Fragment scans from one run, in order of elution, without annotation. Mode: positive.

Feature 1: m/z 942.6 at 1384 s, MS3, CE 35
459.5|58
547.5|16
555.0|30
569.3|24
581.5|23
586.4|45
724.6|51
732.7|57
778.7|100
797.6|77
814.5|78
924.5|89
925.4|18

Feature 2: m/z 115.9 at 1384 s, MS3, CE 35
70.0|100

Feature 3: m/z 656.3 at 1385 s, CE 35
226.1|5
355.3|7
394.4|5
422.4|12
442.3|3
443.3|4
452.2|5
460.2|61
523.4|8
551.4|58
557.3|100
620.4|3
638.4|22
639.4|5

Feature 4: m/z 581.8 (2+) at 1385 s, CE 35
491.5|15
513.6|22
522.2|30
551.1|20
564.1|34
573.0|100
679.1|13
797.1|15
808.4|8
814.3|7
942.5|53
943.5|12
952.5|46
953.5|21

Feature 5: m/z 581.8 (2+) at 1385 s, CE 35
203.1|21
492.0|20
513.6|52
522.3|21
555.1|31
564.9|23
573.1|100
574.1|28
679.4|27
797.5|29
814.5|25
942.6|89
952.6|68
953.6|29

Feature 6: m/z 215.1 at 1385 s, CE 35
70.0|2
115.9|100
169.1|2

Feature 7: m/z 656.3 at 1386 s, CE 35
247.8|13
422.2|9
443.3|9
453.3|29
460.4|50
461.4|36
551.6|16
552.3|45
557.4|29
558.4|100
615.3|16
638.5|15
639.7|7
640.3|11

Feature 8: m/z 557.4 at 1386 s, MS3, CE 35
305.1|24
323.4|30
328.2|19
345.3|68
355.4|35
363.3|13
424.4|17
435.2|11
443.2|10
452.4|100
460.2|94
470.3|26
495.2|7
539.3|70

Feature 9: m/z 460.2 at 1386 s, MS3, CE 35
226.1|64
355.4|100
363.2|15
442.2|23
443.6|16

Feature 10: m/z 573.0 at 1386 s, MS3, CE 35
211.1|9
268.7|18
275.1|25
484.6|12
504.9|51
513.7|100
519.6|95
538.4|55
541.9|6
555.0|15
564.0|60
564.6|39

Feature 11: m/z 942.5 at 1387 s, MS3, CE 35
370.0|18
598.1|64
604.7|54
654.2|24
667.9|30
715.5|22
732.1|43
761.2|52
778.3|45
779.5|41
797.4|46
814.4|59
924.4|100
925.5|32

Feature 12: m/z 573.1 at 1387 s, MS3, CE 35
203.1|38
210.9|5
285.1|8
504.9|27
513.6|100
515.6|15
556.2|12

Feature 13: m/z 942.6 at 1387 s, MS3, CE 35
387.6|45
448.2|39
570.7|32
614.5|19
632.4|52
637.6|26
667.5|79
668.4|27
675.5|20
681.1|68
682.4|19
779.7|54
796.6|100
897.5|21

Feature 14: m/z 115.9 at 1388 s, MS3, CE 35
52.8|2
70.0|100

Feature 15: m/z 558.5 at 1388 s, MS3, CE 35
240.2|31
258.1|97
260.3|66
305.5|29
324.3|38
329.5|23
346.2|72
444.5|24
453.4|61
460.5|98
461.7|100
488.9|31
492.9|65
540.5|47

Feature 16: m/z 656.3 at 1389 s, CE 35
226.1|5
323.2|3
355.2|9
422.4|12
442.4|4
443.4|3
452.2|5
460.2|64
523.3|3
551.4|68
557.3|100
569.1|3
638.3|23
639.4|6

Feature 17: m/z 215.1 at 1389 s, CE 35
71.9|2
116.0|100

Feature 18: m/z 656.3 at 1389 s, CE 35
355.2|14
356.5|7
423.0|10
442.2|9
460.4|71
461.4|49
551.4|25
552.5|58
557.3|49
558.4|100
605.9|7
627.2|15
638.9|8
639.6|26

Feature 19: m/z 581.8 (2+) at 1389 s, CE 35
522.5|33
551.3|41
555.2|36
563.8|100
565.0|31
573.2|75
574.1|32
797.3|25
895.7|49
916.4|21
935.5|23
942.6|35
943.6|24
952.6|99

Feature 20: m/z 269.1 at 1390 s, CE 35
137.0|9
165.1|2
182.1|100
222.5|5
223.2|57
227.3|3
251.2|70

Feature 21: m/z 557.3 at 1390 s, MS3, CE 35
212.2|12
225.9|4
240.0|12
305.4|6
323.2|14
328.4|14
345.1|16
355.3|6
363.1|5
424.4|4
452.4|100
460.4|59
470.1|54
539.2|42

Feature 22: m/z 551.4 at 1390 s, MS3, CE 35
307.8|3
323.1|9
389.3|11
406.2|8
422.3|2
434.2|15
436.4|5
437.2|6
452.4|70
454.3|13
464.5|4
523.4|100
533.7|15

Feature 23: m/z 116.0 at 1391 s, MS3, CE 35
70.0|100

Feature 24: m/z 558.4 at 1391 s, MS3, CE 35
242.0|15
342.3|11
346.1|24
356.4|35
363.5|34
405.8|26
408.2|27
443.2|22
453.1|100
455.5|6
461.4|89
512.3|23
540.5|45

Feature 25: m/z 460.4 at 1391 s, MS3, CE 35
225.9|18
227.1|42
355.4|60
356.3|43
442.3|100
443.1|35

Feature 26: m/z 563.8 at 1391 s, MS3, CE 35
295.2|43
319.6|100
546.5|57

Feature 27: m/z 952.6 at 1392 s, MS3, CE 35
349.5|28
404.2|74
448.2|17
482.3|31
587.5|18
732.5|79
798.4|21
833.5|100
906.6|67
934.8|92

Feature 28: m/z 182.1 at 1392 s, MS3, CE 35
136.0|21
165.0|100

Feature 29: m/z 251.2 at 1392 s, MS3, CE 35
160.1|10
182.0|3
223.0|100
233.0|10
234.1|10

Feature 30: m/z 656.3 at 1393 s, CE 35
226.0|5
355.2|5
373.2|3
422.3|10
442.1|5
443.5|5
460.3|57
494.1|3
523.3|3
534.5|3
551.4|51
557.4|100
638.4|29
645.1|3

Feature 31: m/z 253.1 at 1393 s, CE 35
120.0|96
207.1|2
235.1|100
243.6|3

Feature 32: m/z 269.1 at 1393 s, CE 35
137.0|33
182.0|100
223.1|66
251.2|78

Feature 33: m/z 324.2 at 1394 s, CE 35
268.1|100
306.2|3
315.1|2

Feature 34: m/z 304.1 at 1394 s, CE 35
134.1|5
143.0|12
171.0|100
214.9|2
228.8|4
286.5|6

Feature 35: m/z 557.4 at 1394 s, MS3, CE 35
211.9|15
226.2|31
240.3|11
258.1|16
323.4|21
328.7|13
345.3|82
355.3|21
424.3|30
442.4|14
452.3|100
460.3|83
470.3|65
539.2|13

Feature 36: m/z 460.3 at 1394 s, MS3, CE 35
226.1|35
338.4|4
354.6|9
355.3|100
362.8|16
442.4|24
443.1|9

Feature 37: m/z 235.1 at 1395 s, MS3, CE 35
120.0|100
206.9|7

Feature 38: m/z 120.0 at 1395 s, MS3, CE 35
93.1|100

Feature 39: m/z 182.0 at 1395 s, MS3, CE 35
136.0|18
165.0|100

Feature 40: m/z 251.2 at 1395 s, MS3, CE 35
135.8|5
148.3|4
182.1|2
205.3|3
214.9|5
222.0|26
223.1|100
234.0|6

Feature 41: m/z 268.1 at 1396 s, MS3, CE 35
212.1|100
252.2|13

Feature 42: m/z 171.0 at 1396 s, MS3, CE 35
143.0|100

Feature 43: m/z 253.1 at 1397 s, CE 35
120.0|100
235.1|98

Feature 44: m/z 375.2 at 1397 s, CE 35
126.0|3
130.0|17
147.1|45
201.1|4
228.4|3
229.0|3
243.2|6
289.2|2
300.3|4
340.2|4
353.9|8
357.1|100
362.4|3
366.6|3

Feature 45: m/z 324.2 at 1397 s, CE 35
212.0|2
268.2|100

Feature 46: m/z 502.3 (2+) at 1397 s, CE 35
418.6|8
427.3|7
432.6|7
436.1|26
441.2|32
443.4|10
450.0|100
485.5|7
493.6|41
524.6|5
656.5|6
713.6|5
785.4|11
818.5|17

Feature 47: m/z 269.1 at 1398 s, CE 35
137.0|54
165.0|4
182.0|100
223.1|65
248.7|3
251.1|89
252.2|4
259.6|3
260.3|3
262.8|5

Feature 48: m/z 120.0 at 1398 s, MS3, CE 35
102.9|100

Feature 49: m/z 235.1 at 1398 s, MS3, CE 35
120.0|100

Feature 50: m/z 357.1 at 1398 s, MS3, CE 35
210.8|22
270.2|15
311.0|4
312.2|4
322.5|5
339.2|29
340.2|100

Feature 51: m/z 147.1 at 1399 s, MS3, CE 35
114.8|4
130.0|100

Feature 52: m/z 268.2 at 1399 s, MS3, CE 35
184.0|3
212.1|100
252.1|7

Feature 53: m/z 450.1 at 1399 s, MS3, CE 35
216.1|9
245.4|13
265.1|23
384.4|32
397.9|14
418.5|21
419.1|8
423.3|22
427.3|34
432.2|43
436.4|5
439.6|3
440.8|100
441.5|10

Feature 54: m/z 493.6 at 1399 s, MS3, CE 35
185.8|12
213.5|22
249.9|11
296.7|14
298.3|44
420.5|37
423.4|76
436.1|32
440.7|39
441.6|20
444.6|15
449.9|100
484.3|64
485.3|52

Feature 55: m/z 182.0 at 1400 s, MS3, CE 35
136.0|9
165.1|100

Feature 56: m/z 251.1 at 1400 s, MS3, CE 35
96.9|3
135.9|4
145.0|9
149.1|3
164.2|11
180.0|6
182.0|16
194.7|5
205.1|25
222.0|27
223.1|100
233.2|22
234.0|14

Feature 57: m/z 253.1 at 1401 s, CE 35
120.1|87
207.1|3
235.1|100

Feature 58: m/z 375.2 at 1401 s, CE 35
130.0|13
147.0|56
226.1|4
259.3|2
260.3|5
328.7|6
333.2|3
339.7|3
340.4|5
357.2|100
366.4|4

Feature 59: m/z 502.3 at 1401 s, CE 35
376.7|7
391.7|6
414.4|7
418.5|6
432.8|18
436.1|59
441.0|29
450.1|100
464.8|6
484.5|17
486.6|5
489.9|6
492.8|12
493.7|41

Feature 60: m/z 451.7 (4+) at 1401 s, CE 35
219.1|3
246.9|2
481.8|4
520.2|100
553.4|5

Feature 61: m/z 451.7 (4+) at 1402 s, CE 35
219.1|4
247.1|2
415.4|2
481.8|5
520.3|100
521.4|2
553.1|5
622.6|3
1802.2|3

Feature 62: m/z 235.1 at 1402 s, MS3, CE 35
120.0|100
207.0|3

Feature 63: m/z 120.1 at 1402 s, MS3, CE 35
93.0|100

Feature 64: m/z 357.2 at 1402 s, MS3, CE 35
129.2|3
183.0|14
210.4|9
211.0|21
228.0|5
270.2|5
311.1|15
312.3|18
322.9|5
339.1|100
340.2|77

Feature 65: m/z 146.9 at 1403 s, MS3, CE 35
130.0|100

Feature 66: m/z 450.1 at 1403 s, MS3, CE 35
226.3|9
354.9|11
390.0|41
397.8|30
404.6|9
408.2|16
409.7|17
418.5|47
428.1|32
431.9|86
433.7|14
434.4|14
441.1|100
441.9|61

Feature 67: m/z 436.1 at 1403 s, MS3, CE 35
237.2|31
343.1|19
345.3|22
354.7|35
368.8|31
410.2|26
427.2|100
427.8|33

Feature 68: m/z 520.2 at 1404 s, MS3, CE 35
220.1|8
253.3|9
308.2|28
317.2|9
415.4|29
452.4|100
453.2|13
470.8|16
473.4|7
476.1|13
481.8|77
482.6|9
504.5|23
508.8|34

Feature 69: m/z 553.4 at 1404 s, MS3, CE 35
315.2|11
396.3|19
418.6|22
466.7|43
482.3|100
504.5|82
513.3|10
520.4|59

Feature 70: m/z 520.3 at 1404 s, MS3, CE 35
232.2|11
252.8|12
308.5|27
415.7|42
446.0|16
452.3|100
458.3|21
470.3|16
481.9|85
485.6|15
504.4|32
505.5|10
508.7|56
510.0|13

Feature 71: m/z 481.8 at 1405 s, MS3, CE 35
123.1|12
266.6|5
316.1|5
317.4|18
415.6|100
418.2|11

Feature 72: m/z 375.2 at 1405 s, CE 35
130.0|13
146.9|64
243.0|3
339.2|4
352.8|2
354.4|2
357.2|100
358.3|3
366.6|3

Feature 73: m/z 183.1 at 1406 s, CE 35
110.9|3
129.0|13
141.9|6
146.9|57
164.9|100

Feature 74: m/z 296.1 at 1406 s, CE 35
182.1|4
250.0|6
261.1|8
262.1|2
278.1|50
279.1|100

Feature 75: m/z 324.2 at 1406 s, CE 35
268.2|100

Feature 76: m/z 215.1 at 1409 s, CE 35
115.9|100

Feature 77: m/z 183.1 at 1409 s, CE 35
129.0|9
141.9|3
146.9|44
164.9|100

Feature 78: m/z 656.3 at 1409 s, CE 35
422.4|11
423.3|18
442.2|11
460.2|49
461.4|50
551.4|24
552.5|55
557.3|46
558.4|100
621.3|11
638.1|11
639.4|35
645.0|9
649.1|18

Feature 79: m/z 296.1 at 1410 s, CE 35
181.9|5
250.1|5
261.1|7
262.1|3
278.1|65
279.1|100

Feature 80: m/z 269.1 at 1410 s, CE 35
137.0|100
161.0|4
182.1|43
186.8|3
208.9|5
219.0|2
223.1|38
227.0|2
246.8|2
251.1|59
253.7|4
259.7|4
260.6|4

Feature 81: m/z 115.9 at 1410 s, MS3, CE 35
69.9|100

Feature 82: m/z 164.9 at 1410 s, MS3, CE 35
69.0|3
76.1|3
80.6|8
129.0|48
146.9|100

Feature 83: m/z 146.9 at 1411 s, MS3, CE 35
68.9|100
123.4|6
128.7|8

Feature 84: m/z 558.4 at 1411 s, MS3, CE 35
195.0|33
212.1|25
241.1|20
242.1|20
323.8|17
324.4|24
345.3|32
356.2|15
424.0|14
453.4|100
461.3|24
471.2|39
540.5|53
541.5|13

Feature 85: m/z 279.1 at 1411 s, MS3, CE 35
156.5|3
216.0|2
232.9|7
237.1|38
261.0|16
262.1|100

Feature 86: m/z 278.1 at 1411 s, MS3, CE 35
250.2|23
261.1|100

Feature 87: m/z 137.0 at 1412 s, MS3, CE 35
100.8|100

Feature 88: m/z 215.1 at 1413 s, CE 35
116.0|100

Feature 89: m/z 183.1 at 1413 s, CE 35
128.9|8
142.0|8
146.4|6
147.0|45
165.0|100

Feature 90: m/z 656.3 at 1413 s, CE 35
322.1|21
330.4|19
373.3|10
423.5|14
453.1|18
460.8|36
461.4|50
479.0|25
541.4|10
552.4|100
557.4|30
558.3|51
559.3|16
622.5|11

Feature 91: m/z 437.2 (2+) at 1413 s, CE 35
187.1|16
215.0|23
302.1|3
329.4|8
381.3|4
417.4|3
428.5|41
514.0|4
534.0|6
545.3|5
571.5|27
572.6|6
659.4|100
660.5|26

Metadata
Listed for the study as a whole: food metagenome, blank sample
Instrument: LTQ-FT (Thermo Fisher Scientific)
Sample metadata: food: Pork hum; organism: food metagenome
Study: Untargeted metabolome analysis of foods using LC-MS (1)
